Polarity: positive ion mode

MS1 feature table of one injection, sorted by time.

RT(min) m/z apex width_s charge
10.45 248.055 3.1e3 6 -
10.48 220.023 5.7e3 30 -
10.49 164.117 3.5e3 28 -
10.50 284.297 1.8e4 3 -
10.50 141.000 1.3e4 1 -
10.50 312.328 8.6e3 2 -
10.50 280.100 7.8e3 1 -
10.50 316.931 7.1e3 2 -
10.50 167.992 6.0e3 2 -
10.51 111.091 1.5e4 4 -
10.51 138.102 9.4e3 86 -
10.51 274.273 3.4e3 5 -
10.51 150.102 6.4e3 7 -
10.52 166.105 1.1e4 4 -
10.52 109.075 6.0e3 174 -
10.52 229.142 4.7e3 2 -
10.53 97.076 9.5e3 4 -
10.55 136.021 5.2e3 87 -
10.55 199.187 4.5e3 15 -
10.56 279.092 7.8e3 17 -
10.57 338.340 3.8e3 5 1
10.58 217.104 1.7e4 3 -
10.58 145.263 1.3e4 1 -
10.58 149.931 1.3e4 2 -
10.58 121.966 1.2e4 2 -
10.58 185.114 1.0e4 4 -
10.58 326.875 6.4e3 3 -
10.58 425.214 5.7e3 3 1
10.58 254.141 4.9e3 3 -
10.58 447.902 4.7e3 3 -
10.58 441.297 4.7e3 2 -
10.58 62.931 4.3e3 2 -
10.58 316.928 4.0e3 3 -
10.58 243.941 3.5e3 3 -
10.58 337.105 3.4e3 3 -
10.58 190.107 3.3e3 9 -
10.58 359.239 1.9e4 3 1
10.58 148.086 1.3e4 3 -
10.58 713.443 1.1e4 2 -
10.58 670.419 7.7e3 2 -
10.58 301.076 7.6e3 3 1
10.58 218.148 7.1e3 3 -
10.58 189.113 6.5e3 6 -
10.58 162.103 5.8e3 6 -
10.58 204.125 5.6e3 3 -
10.58 447.906 4.9e3 3 -
10.58 177.113 4.9e3 6 -
10.58 488.357 4.7e3 4 -
10.58 100.111 3.9e3 6 -
10.58 191.129 3.8e3 2 -
10.59 576.409 9.8e3 3 -
10.59 532.380 8.2e3 6 1
10.59 163.098 7.8e3 5 -
10.59 620.434 7.4e3 3 1
10.59 110.071 7.1e3 175 -
10.59 207.123 5.3e3 2 -
10.59 664.462 5.2e3 2 -
10.59 206.136 4.3e3 2 -
10.59 872.537 1.9e4 2 -
10.59 393.210 1.4e4 1 -
10.60 810.886 1.8e4 2 -
10.60 743.531 1.4e4 2 -
10.60 709.579 1.4e4 2 -
10.60 856.565 1.2e4 2 -
10.60 859.603 1.1e4 2 1
10.60 896.539 1.1e4 2 -
10.60 866.507 6.3e3 2 -
10.60 870.537 2.1e4 2 -
10.60 494.809 2.0e4 1 -
10.60 383.788 1.7e4 3 2
10.60 777.547 1.6e4 2 -
10.60 328.899 1.6e4 2 -
10.60 784.863 1.5e4 1 -
10.60 385.901 1.5e4 2 -
10.60 794.071 1.3e4 1 -
10.60 544.337 1.3e4 3 -
10.60 346.259 1.2e4 2 -
10.60 766.046 1.2e4 1 -
10.60 868.530 1.2e4 2 -
10.60 785.064 1.2e4 2 -
10.60 786.065 1.1e4 1 -
10.60 740.526 9.8e3 2 -
10.60 784.061 9.5e3 1 -
10.60 781.061 6.6e3 1 -
10.60 758.042 5.5e3 1 -
10.60 743.055 5.3e3 1 -
10.61 394.750 2.1e4 2 2
10.61 776.551 2.0e4 2 -
10.61 477.755 1.9e4 2 -
10.61 721.575 1.8e4 2 -
10.61 820.607 1.6e4 2 -
10.61 476.315 1.6e4 2 -
10.61 361.272 1.6e4 2 -
10.61 723.045 1.6e4 1 -
10.61 426.318 1.5e4 2 -
10.61 339.221 1.5e4 2 -
10.61 423.768 1.5e4 2 2
10.61 336.221 1.5e4 2 -
10.61 838.622 1.4e4 3 -
10.61 822.636 1.3e4 2 1
10.61 736.581 1.3e4 1 -
10.61 437.791 1.2e4 2 -
10.61 331.845 1.2e4 2 -
10.61 804.057 1.2e4 2 -
10.61 476.747 1.2e4 1 2
10.61 489.760 1.1e4 2 -
10.61 731.596 1.1e4 2 -
10.61 490.812 1.1e4 3 -
10.61 456.760 1.1e4 2 -
10.61 264.268 1.0e4 2 -
10.61 730.580 1.0e4 2 -
10.61 492.343 1.0e4 2 -
10.61 717.584 1.0e4 1 -
10.61 363.270 9.1e3 2 -
10.61 473.734 9.0e3 2 -
10.61 828.531 8.9e3 3 1
10.61 856.709 8.8e3 2 -
10.61 387.272 7.9e3 2 -
10.61 345.210 7.4e3 2 -
10.61 738.526 7.1e3 2 -
10.61 800.514 7.1e3 2 -
10.61 422.736 7.0e3 2 -
10.61 503.328 6.7e3 2 -
10.61 240.965 6.4e3 3 -
10.61 399.977 6.3e3 1 -
10.61 373.761 5.9e3 2 -
10.61 316.721 5.8e3 2 -
10.61 538.709 5.6e3 1 -
10.61 360.853 5.3e3 2 -
10.61 862.627 5.1e3 1 -
10.61 364.258 1.8e4 2 -
10.61 605.548 1.7e4 3 1
10.61 242.913 1.4e4 4 -
10.61 143.981 1.2e4 2 -
10.61 379.759 1.1e4 2 -
10.61 601.511 1.1e4 2 -
10.61 472.732 1.1e4 2 -
10.61 385.278 9.2e3 2 -
10.61 625.514 8.8e3 3 -
10.61 408.788 8.5e3 2 -
10.61 489.751 8.4e3 2 -
10.61 802.510 8.0e3 3 -
10.61 599.498 7.7e3 3 -
10.61 583.506 7.3e3 2 -
10.61 821.640 7.3e3 2 -
10.61 327.209 7.0e3 3 -
10.61 502.500 6.6e3 3 -
10.61 335.170 6.6e3 3 -
10.61 493.238 6.4e3 2 -
10.62 379.250 2.0e4 2 -
10.62 577.515 1.8e4 3 1
10.62 100.957 1.8e4 3 -
10.62 603.534 1.6e4 3 1
10.62 407.757 1.6e4 2 2
10.62 575.500 1.4e4 4 1
10.62 299.886 1.1e4 2 -
10.62 347.817 1.0e4 10 -
10.62 248.900 9.5e3 10 -
10.62 702.548 6.8e3 2 -
10.62 463.256 6.6e3 3 -
10.62 629.540 5.8e3 2 -
10.62 429.726 5.6e3 3 -
10.62 485.740 5.2e3 2 -
10.62 627.533 1.8e4 3 1
10.62 124.956 1.7e4 4 -
10.62 167.985 9.2e3 3 -
10.62 471.718 5.5e3 2 -
10.62 173.928 5.5e3 11 -
10.62 629.549 4.8e3 3 -
10.62 135.991 4.3e3 5 -
10.62 200.973 3.8e3 3 -
10.63 182.963 1.2e4 1 -
10.63 941.391 9.1e3 1 -
10.63 925.501 4.2e3 3 -
10.63 467.711 3.3e3 2 -
10.63 247.167 1.9e4 4 1
10.63 238.943 9.7e3 3 -
10.63 197.916 9.0e3 3 -
10.63 108.961 6.0e3 6 -
10.63 259.895 5.2e3 2 -
10.63 213.888 5.0e3 2 -
10.63 209.939 4.7e3 4 -
10.63 184.984 4.6e3 7 -
10.63 189.113 4.4e3 4 -
10.63 227.945 3.7e3 4 -
10.63 100.510 3.6e3 5 -
10.64 369.352 1.6e4 4 1
10.64 163.100 8.9e3 5 -
10.64 99.513 7.7e3 6 -
10.64 148.086 6.9e3 5 -
10.64 243.919 5.9e3 4 -
10.64 223.987 5.3e3 8 -
10.64 201.974 5.3e3 3 -
10.64 204.888 4.3e3 4 -
10.64 115.963 1.7e4 7 1
10.64 133.928 1.3e4 3 -
10.64 126.970 1.2e4 4 -
10.64 278.891 1.1e4 5 -
10.64 91.505 9.9e3 6 -
10.64 237.862 7.0e3 3 -
10.64 149.082 6.4e3 6 -
10.64 231.138 6.2e3 3 -
10.64 101.950 5.3e3 7 -
10.64 266.935 5.0e3 4 -
10.64 378.748 4.9e3 2 -
10.64 176.553 3.3e3 3 -
10.65 125.082 1.2e4 5 -
10.65 68.994 1.1e4 18 -
10.65 186.955 1.0e4 7 -
10.65 149.956 7.9e3 7 -
10.65 156.985 7.8e3 5 -
10.65 127.968 7.2e3 4 -
10.65 280.883 4.8e3 6 -
10.65 294.866 3.4e3 3 -
10.66 111.983 1.9e4 17 -
10.66 129.953 6.9e3 41 -
10.66 262.919 4.6e3 3 -
10.66 118.064 1.3e4 10 -
10.66 245.914 4.4e3 6 -
10.66 203.919 3.2e3 3 -
10.66 263.882 3.1e3 2 -
10.67 258.887 1.2e4 32 -
10.67 61.008 9.5e3 8 -
10.67 282.903 4.2e3 8 -
10.67 233.965 3.4e3 4 -
10.67 392.814 1.2e4 7 -
10.67 189.961 5.4e3 7 -
10.68 275.888 1.6e4 9 -
10.68 154.004 5.0e3 13 -
10.68 265.900 4.8e3 6 -
10.68 245.917 3.6e3 2 -
10.68 156.041 8.0e3 12 -
10.68 82.014 8.0e3 15 -
10.68 73.532 5.0e3 11 -
10.68 167.548 4.5e3 24 -
10.68 136.461 4.1e3 8 -
10.68 259.892 3.9e3 6 -
10.69 176.971 8.0e3 15 -
10.69 344.872 4.2e3 9 -
10.69 325.870 4.0e3 12 -
10.69 216.950 3.3e3 8 -
10.69 297.875 9.0e3 10 -
10.69 231.907 6.5e3 4 -
10.69 89.940 5.3e3 14 -
10.69 257.979 4.3e3 8 -
10.70 123.040 1.6e4 15 -
10.70 272.933 7.5e3 7 -
10.70 244.946 5.6e3 11 -
10.70 223.990 4.4e3 6 -
10.70 218.148 4.1e3 4 -
10.70 238.943 4.0e3 6 -
10.70 372.867 3.9e3 8 -
10.70 278.027 3.2e3 6 -
10.71 151.035 7.9e3 24 -
10.71 56.967 4.7e3 13 -
10.71 257.975 3.8e3 5 -
10.71 165.047 4.8e3 2 -
10.71 256.951 4.6e3 7 -
10.72 237.907 6.2e3 4 -
10.72 226.952 4.1e3 6 -
10.72 176.554 3.7e3 10 -
10.73 148.976 6.7e3 14 -
10.73 168.024 4.3e3 16 -
10.73 338.901 3.4e3 16 -
10.74 131.969 1.0e4 8 -
10.74 209.943 3.7e3 7 -
10.74 185.114 5.2e3 13 -
10.75 236.939 1.1e4 28 -
10.75 171.992 1.6e4 21 -
10.75 215.927 3.2e3 2 -
10.77 199.189 4.8e3 9 -
10.77 210.939 3.9e3 10 -
10.77 149.959 3.3e3 3 -
10.77 278.891 3.4e3 3 -
10.78 302.926 7.9e3 18 -
10.78 231.907 3.8e3 1 -
10.81 177.950 1.3e4 70 -
10.81 363.895 3.4e3 16 -
10.81 322.870 3.2e3 10 -
10.82 98.512 7.5e3 23 -
10.82 231.904 3.3e3 4 -
10.83 218.974 1.4e4 21 -
10.83 261.898 5.9e3 12 -
10.83 210.936 3.6e3 25 -
10.84 279.910 3.5e3 2 -
10.84 272.933 4.3e3 2 -
10.85 158.483 3.4e3 24 -
10.86 279.913 3.1e3 2 -
10.87 199.974 4.5e3 21 -
10.88 252.968 3.9e3 3 -
10.88 202.997 3.7e3 17 -
10.88 115.964 4.8e3 3 -
10.89 248.900 5.6e3 40 -
10.89 175.534 3.5e3 23 -
10.89 136.950 3.4e3 18 -
10.89 234.943 7.1e3 3 -
10.89 336.908 4.1e3 16 -
10.89 152.996 3.5e3 25 -
10.90 279.910 3.2e3 2 -
10.91 166.469 4.4e3 23 -
10.91 157.464 3.3e3 10 -
10.92 276.895 9.0e3 19 -
10.92 318.897 8.9e3 23 1
10.93 193.927 3.6e3 22 -
10.93 307.904 5.8e3 21 -
10.94 252.971 3.6e3 4 -
10.94 145.955 5.6e3 33 -
10.95 234.946 7.8e3 2 -
10.95 334.870 6.1e3 23 -
10.95 160.986 5.8e3 20 -
10.96 259.895 8.4e3 13 -
10.96 277.867 4.6e3 7 -
10.96 232.927 4.1e3 3 -
10.97 276.895 8.2e3 20 -
10.97 195.959 5.5e3 19 -
10.97 279.910 3.3e3 3 -
10.97 111.969 1.2e4 21 -
10.99 287.888 1.9e4 26 -
10.99 255.942 1.1e4 9 -
11.00 198.941 1.7e4 2 -
11.00 77.038 1.0e4 2 -
11.00 88.022 9.7e3 2 -
11.00 350.836 8.1e3 1 -
11.00 368.845 6.5e3 2 -
11.00 212.918 3.2e3 1 -
11.01 200.995 1.1e4 33 -
11.01 259.892 8.4e3 12 -
11.01 234.946 6.3e3 6 -
11.01 260.922 5.6e3 7 -
11.01 323.877 5.3e3 20 -
11.01 325.915 4.1e3 40 -
11.01 336.908 4.1e3 16 -
11.05 295.881 4.4e3 38 -
11.06 305.900 5.0e3 24 -
11.07 72.937 3.9e3 48 -
11.08 261.898 5.5e3 16 -
11.09 155.980 4.3e3 5 -
11.10 297.868 3.3e3 17 -
11.11 97.968 2.0e4 13 -
11.11 142.080 1.0e4 24 -
11.11 298.037 5.8e3 2 -
11.12 195.959 5.1e3 28 -
11.12 355.040 4.7e3 26 -
11.13 231.904 3.5e3 3 -
11.13 336.908 3.5e3 22 -
11.13 261.895 4.7e3 4 -
11.13 307.902 3.9e3 7 -
11.14 232.924 3.6e3 4 -
11.17 279.907 3.8e3 2 -
11.19 323.877 3.8e3 19 -
11.21 236.939 7.9e3 3 -
11.22 155.977 4.5e3 8 -
11.23 218.977 5.4e3 3 -
11.24 232.927 4.2e3 7 -
11.24 220.023 3.3e3 11 -
11.27 218.974 5.0e3 6 -
11.29 231.904 3.8e3 7 -
11.29 260.922 3.7e3 3 -
11.30 290.940 4.0e3 3 -
11.30 297.868 3.1e3 8 -
11.31 272.929 3.1e3 3 -
11.31 219.899 5.0e3 1 -
11.32 279.092 5.0e3 3 -
11.32 257.975 3.9e3 8 -
11.33 279.907 4.3e3 3 -
11.33 237.077 3.7e3 3 -
11.36 261.898 4.1e3 8 -
11.36 259.895 3.6e3 6 -
11.36 257.979 4.0e3 3 -
11.37 236.936 7.2e3 3 -
11.40 273.951 1.3e4 44 -
11.40 260.922 3.7e3 3 -
11.41 355.037 3.4e3 6 -
11.42 219.896 4.7e3 5 -
11.42 220.023 4.3e3 14 -
11.42 218.977 4.2e3 3 -
11.43 185.114 6.1e3 34 -
11.45 279.910 3.8e3 7 -
11.45 162.007 3.4e3 13 -
11.46 257.979 4.3e3 4 -
11.47 219.896 4.6e3 2 -
11.48 218.974 4.4e3 3 -
11.49 257.975 4.4e3 8 -
11.50 77.038 2.0e4 1 -
11.50 198.940 1.8e4 1 -
11.50 475.842 1.6e4 3 -
11.50 188.920 1.4e4 2 -
11.50 100.111 1.2e4 1 -
11.50 220.872 1.1e4 2 -
11.50 302.080 4.3e3 2 -
11.50 187.927 3.7e3 2 -
11.50 88.026 3.5e3 4 -
11.50 129.069 3.5e3 1 -
11.50 192.940 3.2e3 2 -
11.51 237.074 4.4e3 13 -
11.51 241.976 3.3e3 6 -
11.53 355.038 3.1e3 3 -
11.54 219.896 4.8e3 2 -
11.55 195.963 4.4e3 3 -
11.56 231.907 4.0e3 2 -
